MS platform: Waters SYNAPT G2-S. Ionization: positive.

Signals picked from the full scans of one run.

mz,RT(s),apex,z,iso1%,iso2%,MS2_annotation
411.194,367,7.8e3,-,-,-,
322.197,367,7.7e3,-,-,-,
123.116,367,6.5e3,-,-,-,
387.158,367,4.9e3,-,-,-,
560.301,367,4.7e3,-,-,-,
464.186,372,2.6e5,-,-,-,C23H30NO9+
251.125,372,9.5e4,1,13,-,
413.174,372,4.0e4,-,-,-,
288.157,372,2.6e4,-,-,-,
115.053,372,1.6e4,-,-,-,
157.048,372,1.4e4,-,-,-,
486.167,372,1.2e4,-,-,-,
131.084,372,1.2e4,-,-,-,
507.253,372,1.1e4,1,34,-,
273.107,372,8.8e3,1,19,-,
525.263,372,8.1e3,-,-,-,
255.208,372,7.4e3,-,-,-,
332.180,372,7.3e3,-,-,-,
117.069,372,6.6e3,-,-,-,
105.069,372,5.8e3,-,-,-,
119.085,372,4.8e3,-,-,-,
203.069,372,4.2e3,-,-,-,
300.214,376,6.4e5,-,-,-,
457.199,376,2.2e5,-,-,-,
475.242,376,2.0e5,-,-,-,
223.167,376,2.2e4,-,-,-,
274.141,376,1.3e4,-,-,-,
455.219,376,1.3e4,-,-,-,
205.157,376,1.2e4,-,-,-,
281.170,376,1.0e4,-,-,-,
399.197,376,7.5e3,-,-,-,
139.111,376,6.7e3,-,-,-,
187.147,376,6.5e3,-,-,-,
381.186,376,6.2e3,-,-,-,
479.178,376,6.2e3,-,-,-,
151.111,376,4.6e3,-,-,-,
263.124,376,3.8e3,-,-,-,
135.079,376,3.6e3,-,-,-,
297.217,376,3.4e3,-,-,-,
347.218,379,8.4e4,-,-,-,
411.158,379,4.1e4,1,20,-,
490.259,379,2.9e4,-,-,-,
235.129,379,1.3e4,-,-,-,
269.188,379,8.6e3,-,-,-,
297.164,379,7.1e3,-,-,-,
333.239,379,6.5e3,-,-,-,
409.142,379,6.0e3,-,-,-,
281.134,379,5.9e3,-,-,-,
195.136,379,5.4e3,-,-,-,
299.198,379,5.4e3,-,-,-,
217.030,379,4.9e3,-,-,-,
145.100,379,4.5e3,-,-,-,
133.100,379,4.5e3,-,-,-,
159.115,379,4.2e3,-,-,-,
429.168,379,3.7e3,-,-,-,
462.261,379,3.7e3,-,-,-,
177.126,379,3.4e3,-,-,-,
310.199,384,4.1e6,1,18,-,
358.255,384,4.6e4,1,19,-,
365.117,384,4.0e4,-,-,-,
412.280,384,3.3e4,-,-,-,
121.100,384,2.2e4,-,-,-,
149.095,384,1.8e4,-,-,-,
253.193,384,1.8e4,-,-,-,
271.203,384,1.7e4,-,-,-,
505.235,384,1.3e4,-,-,-,
165.090,384,1.0e4,-,-,-,
167.105,384,7.3e3,-,-,-,
337.249,384,5.7e3,-,-,-,
354.224,384,5.5e3,-,-,-,
189.088,384,5.3e3,-,-,-,
285.180,384,3.6e3,-,-,-,
118.064,384,3.6e3,-,-,-,
201.053,388,7.4e3,-,-,-,
289.213,388,5.4e3,-,-,-,
398.249,388,3.5e3,-,-,-,
287.198,393,8.4e4,-,-,-,
367.132,393,6.8e4,1,16,-,
336.213,393,6.6e4,-,-,-,
413.174,393,5.7e4,1,18,-,
511.277,393,3.6e4,-,-,-,
344.240,393,2.2e4,-,-,-,
199.020,393,1.7e4,-,-,-,
435.194,393,1.4e4,-,-,-,
400.265,393,1.4e4,-,-,-,
549.260,393,1.3e4,-,-,-,
237.145,393,1.0e4,-,-,-,
201.162,393,7.6e3,-,-,-,
293.133,393,7.0e3,-,-,-,
427.191,393,6.4e3,-,-,-,
191.104,393,6.2e3,-,-,-,
353.154,393,5.6e3,-,-,-,
389.116,393,4.4e3,-,-,-,
451.153,393,4.4e3,-,-,-,
337.159,393,4.2e3,-,-,-,
221.152,393,3.9e3,-,-,-,
229.157,393,3.8e3,-,-,-,
261.145,393,3.7e3,-,-,-,
509.267,393,3.6e3,-,-,-,
481.200,393,3.4e3,-,-,-,
153.126,396,3.1e4,-,-,-,
135.116,396,1.9e4,-,-,-,
177.089,396,1.8e4,-,-,-,
439.189,396,1.7e4,-,-,-,
529.256,396,1.3e4,1,25,-,
437.173,396,5.4e3,-,-,-,
107.085,396,4.7e3,-,-,-,
317.208,396,4.5e3,-,-,-,
533.229,396,3.6e3,-,-,-,
265.139,396,3.3e3,-,-,-,
312.214,401,7.8e5,1,15,-,
451.188,401,4.7e4,-,-,-,
253.141,401,2.8e4,-,-,-,
203.178,401,7.2e3,-,-,-,
235.167,401,5.8e3,-,-,-,
189.162,401,5.2e3,-,-,-,
233.114,401,4.0e3,-,-,-,
147.116,401,3.6e3,-,-,-,
215.103,401,3.6e3,-,-,-,
356.239,405,5.8e4,1,18,-,
149.095,405,1.4e4,-,-,-,
295.148,405,1.1e4,-,-,-,
204.085,405,9.5e3,-,-,-,
279.156,405,9.2e3,-,-,-,
138.054,405,9.1e3,-,-,-,
437.209,405,6.5e3,-,-,-,
151.074,405,5.7e3,-,-,-,
426.260,405,4.8e3,-,-,-,
326.229,405,4.3e3,-,-,-,
289.177,405,3.4e3,-,-,-,
314.229,408,1.0e6,1,16,-,
453.204,408,1.1e4,-,-,-,
355.259,408,9.0e3,1,31,-,
589.291,408,8.7e3,-,-,-,
213.144,408,7.8e3,-,-,-,
277.138,408,7.2e3,-,-,-,
483.214,408,5.2e3,1,17,-,
217.157,408,4.7e3,-,-,-,
358.255,413,8.3e5,1,18,-,
453.168,413,5.8e4,-,-,-,
237.146,413,4.9e4,-,-,-,
357.275,413,4.2e4,1,27,-,
591.306,413,2.6e4,-,-,-,
429.205,413,1.2e4,-,-,-,
435.194,413,8.0e3,-,-,-,
319.187,413,6.3e3,-,-,-,
219.173,413,6.1e3,-,-,-,
509.230,413,5.1e3,-,-,-,
321.164,413,4.9e3,-,-,-,
195.136,413,4.4e3,-,-,-,
412.280,417,2.7e4,-,-,-,
179.142,417,1.3e4,-,-,-,
161.131,417,1.2e4,-,-,-,
137.132,417,9.2e3,-,-,-,
391.205,417,3.8e3,-,-,-,
554.291,422,5.5e4,-,-,-,
441.204,422,4.3e4,1,23,-,
415.189,422,3.3e4,-,-,-,
328.245,422,3.2e4,1,18,-,
251.126,422,1.8e4,-,-,-,
340.245,422,1.8e4,-,-,-,
489.240,422,1.5e4,-,-,-,
369.148,422,1.4e4,-,-,-,
485.230,422,6.3e3,-,-,-,
265.175,422,6.3e3,-,-,-,
261.107,422,6.1e3,-,-,-,
511.246,422,4.5e3,-,-,-,
457.176,422,4.1e3,-,-,-,
207.172,422,3.9e3,-,-,-,
255.208,425,2.7e4,-,-,-,
431.238,425,2.5e4,-,-,-,
437.210,425,2.1e4,1,23,-,
393.148,425,1.1e4,-,-,-,
341.246,425,1.0e4,-,-,-,
273.219,425,7.4e3,-,-,-,
449.173,425,4.7e3,-,-,-,
414.296,430,1.1e5,1,26,-,
432.305,430,1.9e4,-,-,-,
339.265,430,6.0e3,-,-,-,
609.356,430,5.6e3,-,-,-,
463.188,430,5.1e3,-,-,-,
330.260,430,3.3e3,-,-,-,
555.303,434,1.7e5,-,-,-,
513.261,434,1.5e4,-,-,-,
342.260,434,9.0e3,-,-,-,
343.262,434,4.1e3,-,-,-,
448.301,437,1.5e5,-,-,-,
470.283,437,6.7e4,-,-,-,
355.259,437,1.2e4,-,-,-,
430.290,437,1.2e4,-,-,-,
373.270,437,4.5e3,-,-,-,
279.229,442,5.2e3,-,-,-,
412.279,446,1.3e4,-,-,-,
395.163,446,4.8e3,-,-,-,
416.311,450,1.3e4,-,-,-,
368.276,450,9.8e3,-,-,-,
449.246,454,7.1e3,1,21,4,
237.146,454,3.9e3,-,-,-,
493.271,459,4.3e3,-,-,-,
209.116,462,5.3e3,-,-,-,
